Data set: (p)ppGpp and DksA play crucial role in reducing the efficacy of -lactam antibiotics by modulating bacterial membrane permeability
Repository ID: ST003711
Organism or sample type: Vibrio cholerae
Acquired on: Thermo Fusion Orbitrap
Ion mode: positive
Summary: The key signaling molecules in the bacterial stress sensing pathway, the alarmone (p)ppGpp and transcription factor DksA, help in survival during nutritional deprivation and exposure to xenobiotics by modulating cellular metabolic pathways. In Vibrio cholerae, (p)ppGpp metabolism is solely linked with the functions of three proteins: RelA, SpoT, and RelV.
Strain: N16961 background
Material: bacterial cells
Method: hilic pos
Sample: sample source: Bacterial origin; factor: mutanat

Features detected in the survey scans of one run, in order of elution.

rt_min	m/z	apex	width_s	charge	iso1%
6.12	422.0361	3.2e4	12	-	-
6.12	315.1088	3.2e4	9	-	-
6.12	258.1449	2.8e4	11	-	-
6.12	213.0983	2.6e4	7	-	-
6.12	148.1665	2.3e4	7	-	-
6.12	299.0753	1.8e4	7	-	-
6.12	285.0983	1.8e4	11	-	-
6.12	117.0659	1.7e4	9	-	-
6.12	567.0624	1.6e4	7	-	-
6.12	132.0769	1.5e4	11	-	-
6.12	320.1454	1.3e4	12	-	-
6.12	100.0758	7.2e3	91	-	-
6.15	314.0749	7.8e4	7	1	33
6.15	253.1295	7.6e4	12	-	-
6.15	213.1234	7.0e4	16	-	-
6.15	332.0755	5.7e4	7	-	-
6.15	134.0449	4.2e4	7	-	-
6.15	74.0602	4.0e4	60	-	-
6.15	728.2270	3.6e4	7	-	-
6.15	325.1127	3.3e4	5	-	-
6.15	288.1667	3.2e4	7	-	-
6.15	257.1861	2.8e4	7	-	-
6.15	144.0656	2.6e4	12	-	-
6.15	230.9432	2.5e4	11	-	-
6.15	233.1132	2.0e4	7	-	-
6.15	416.2868	1.8e4	9	-	-
6.15	257.0743	1.7e4	7	-	-
6.15	158.0812	1.5e4	25	-	-
6.15	284.1353	1.5e4	12	-	-
6.15	194.1022	1.5e4	19	-	-
6.18	331.0538	7.2e4	7	-	-
6.18	247.0939	7.1e4	18	-	-
6.18	246.9171	6.2e4	12	-	-
6.18	344.0856	6.0e4	7	1	14
6.18	382.1722	5.8e4	9	-	-
6.18	462.1120	5.7e4	7	-	-
6.18	620.1001	5.6e4	7	-	-
6.18	345.2497	4.6e4	7	-	-
6.18	270.1448	4.3e4	7	-	-
6.18	129.0659	4.0e4	9	-	-
6.18	449.1168	3.8e4	7	-	-
6.18	389.2508	3.2e4	7	-	-
6.18	259.0925	2.6e4	5	-	-
6.18	378.0802	2.5e4	9	-	-
6.18	386.0264	2.4e4	9	-	-
6.18	210.9768	2.4e4	9	-	-
6.18	666.2828	2.3e4	7	-	-
6.18	428.0368	2.1e4	12	-	-
6.18	418.9308	1.7e4	7	-	-
6.18	342.1408	1.5e4	7	-	-
6.18	342.0698	1.4e4	7	-	-
6.18	201.1234	1.3e4	7	-	-
6.21	285.1194	8.0e4	9	-	-
6.21	231.0265	7.6e4	11	-	-
6.21	288.2031	7.6e4	7	-	-
6.21	132.0656	7.2e4	7	-	-
6.21	217.1295	6.0e4	7	-	-
6.21	146.0925	5.9e4	9	-	-
6.21	248.9327	4.7e4	11	-	-
6.21	337.0408	4.0e4	9	-	-
6.21	522.0727	3.7e4	7	-	-
6.21	339.0700	3.1e4	11	-	-
6.21	476.9363	3.0e4	9	-	-
6.21	336.1402	2.9e4	7	-	-
6.21	253.0083	2.7e4	11	-	-
6.21	331.0451	2.7e4	11	-	-
6.21	478.9519	2.4e4	9	-	-
6.21	390.9706	2.4e4	9	-	-
6.21	76.0395	2.2e4	7	-	-
6.21	263.0874	2.1e4	7	-	-
6.21	689.1215	1.8e4	9	-	-
6.21	232.9589	1.7e4	9	-	-
6.21	403.0401	1.7e4	7	-	-
6.21	149.0267	1.7e4	11	-	-
6.21	205.0819	1.6e4	9	-	-
6.21	474.0775	1.5e4	14	-	-
6.21	284.1605	1.5e4	12	-	-
6.21	396.0804	1.2e4	9	-	-
6.21	195.0029	1.0e4	18	-	-
6.21	461.0458	9.6e3	7	-	-
6.24	306.9382	8.8e4	11	-	-
6.24	270.1813	7.5e4	9	-	-
6.24	204.0091	6.2e4	7	-	-
6.24	302.0636	5.8e4	9	-	-
6.24	138.0550	5.5e4	9	-	-
6.24	97.0285	5.0e4	11	-	-
6.24	349.0544	4.9e4	9	-	-
6.24	248.0530	4.1e4	12	-	-
6.24	324.0456	3.6e4	9	-	-
6.24	640.0452	3.6e4	7	-	-
6.24	290.9643	3.4e4	11	-	-
6.24	377.9754	3.2e4	9	-	-
6.24	89.1075	3.1e4	18	-	-
6.24	570.0386	2.8e4	7	-	-
6.24	536.9575	2.3e4	7	-	-
6.24	377.1304	2.3e4	9	-	-
6.24	168.0655	2.1e4	9	-	-
6.24	263.1062	1.7e4	12	-	-
6.24	308.9364	1.6e4	9	-	-
6.24	283.0691	1.6e4	16	-	-
6.24	195.0053	1.4e4	9	-	-
6.24	499.0016	1.3e4	7	-	-
6.24	444.0317	1.2e4	7	-	-
6.24	176.8753	1.2e4	7	-	-
6.24	520.9836	1.0e4	7	-	-
6.24	308.0642	1.0e4	7	-	-
6.24	374.9967	7.6e3	7	-	-
6.24	270.9804	6.9e3	7	-	-
6.27	213.0159	8.3e4	11	-	-
6.27	330.0698	6.9e4	7	-	-
6.27	360.0691	5.5e4	9	-	-
6.27	606.0845	5.1e4	7	-	-
6.27	86.0602	5.0e4	9	-	-
6.27	284.0530	3.6e4	9	-	-
6.27	417.2457	1.4e4	9	-	-
6.27	174.0873	1.3e4	25	-	-
6.27	387.0104	1.0e4	9	-	-
6.30	244.1292	8.5e4	7	-	-
6.30	148.0427	7.2e4	7	-	-
6.30	329.0035	6.5e4	9	-	-
6.30	350.1269	5.3e4	7	-	-
6.30	338.1475	5.0e4	9	-	-
6.30	428.0719	4.6e4	7	-	-
6.30	566.9680	3.7e4	9	-	-
6.30	322.1245	2.8e4	7	-	-
6.30	362.0150	2.5e4	9	-	-
6.30	529.0121	2.3e4	9	-	-
6.30	101.0711	2.1e4	7	-	-
6.30	116.0108	1.8e4	9	-	-
6.30	246.0374	1.8e4	21	-	-
6.30	148.0735	1.7e4	7	-	-
6.30	229.0108	1.4e4	14	-	-
6.30	562.0934	1.2e4	7	-	-
6.30	366.9595	8.2e3	16	-	-
6.30	157.0972	8.2e3	21	-	-
6.30	513.0382	7.8e3	7	-	-
6.33	106.0500	7.7e4	9	-	-
6.33	364.0653	7.1e4	9	-	-
6.33	219.0053	6.8e4	7	-	-
6.33	237.0159	5.6e4	7	-	-
6.33	596.9786	5.3e4	14	-	-
6.33	226.1550	3.7e4	7	-	-
6.33	366.0797	3.6e4	5	-	-
6.33	227.1391	3.1e4	7	-	-
6.33	301.1507	2.7e4	9	-	-
6.33	491.0563	2.6e4	11	-	-
6.33	258.1102	2.6e4	9	-	-
6.33	112.0506	2.6e4	12	-	-
6.33	403.2301	2.4e4	12	-	-
6.33	87.0554	2.2e4	7	-	-
6.33	603.1532	2.1e4	7	-	-
6.33	589.0335	2.0e4	11	-	-
6.33	408.0903	1.9e4	12	-	-
6.33	297.2173	1.9e4	27	-	-
6.33	641.1092	1.8e4	5	-	-
6.33	313.0296	1.6e4	7	-	-
6.33	433.0507	1.6e4	9	-	-
6.33	308.0742	1.5e4	9	-	-
6.33	145.0496	1.5e4	18	-	-
6.33	322.0705	1.2e4	11	-	-
6.33	359.1563	1.1e4	7	-	-
6.33	303.0476	6.9e3	7	-	-
6.36	268.0850	5.6e4	7	-	-
6.36	393.0906	3.6e4	7	-	-
6.36	543.0488	3.2e4	11	-	-
6.36	506.1036	3.1e4	7	-	-
6.36	503.0563	3.1e4	9	-	-
6.36	260.1969	2.8e4	9	-	-
6.36	230.1135	2.8e4	9	-	-
6.36	175.1077	2.7e4	9	-	-
6.36	551.0776	2.5e4	9	-	-
6.36	581.0047	2.3e4	14	-	-
6.36	651.1154	1.9e4	11	-	-
6.36	556.3217	1.9e4	7	2	63
6.36	446.0824	1.7e4	5	-	-
6.36	223.0825	1.6e4	7	-	-
6.36	474.2681	1.5e4	21	-	-
6.36	145.1336	1.1e4	9	-	-
6.36	140.9948	1.0e4	9	-	-
6.36	85.0286	8.4e3	9	-	-
6.36	857.0085	8.4e3	9	-	-
6.36	116.0343	8.1e3	7	-	-
6.39	498.0749	7.3e4	7	-	-
6.39	469.0750	6.6e4	7	-	-
6.39	774.0785	5.8e4	7	-	-
6.39	729.1047	5.4e4	7	-	-
6.39	552.0047	5.2e4	9	-	-
6.39	736.1225	5.0e4	7	-	-
6.39	260.0530	3.9e4	12	-	-
6.39	168.0768	3.7e4	11	-	-
6.39	649.9818	2.2e4	9	-	-
6.39	589.1056	2.2e4	7	-	-
6.39	536.0308	2.1e4	9	-	-
6.39	259.0214	2.1e4	14	-	-
6.39	389.2144	2.0e4	7	-	-
6.39	812.0341	1.9e4	7	-	-
6.39	200.0318	1.9e4	11	-	-
6.39	276.0479	1.7e4	12	-	-
6.39	758.1046	1.6e4	7	-	-
6.39	324.1667	1.3e4	7	-	-
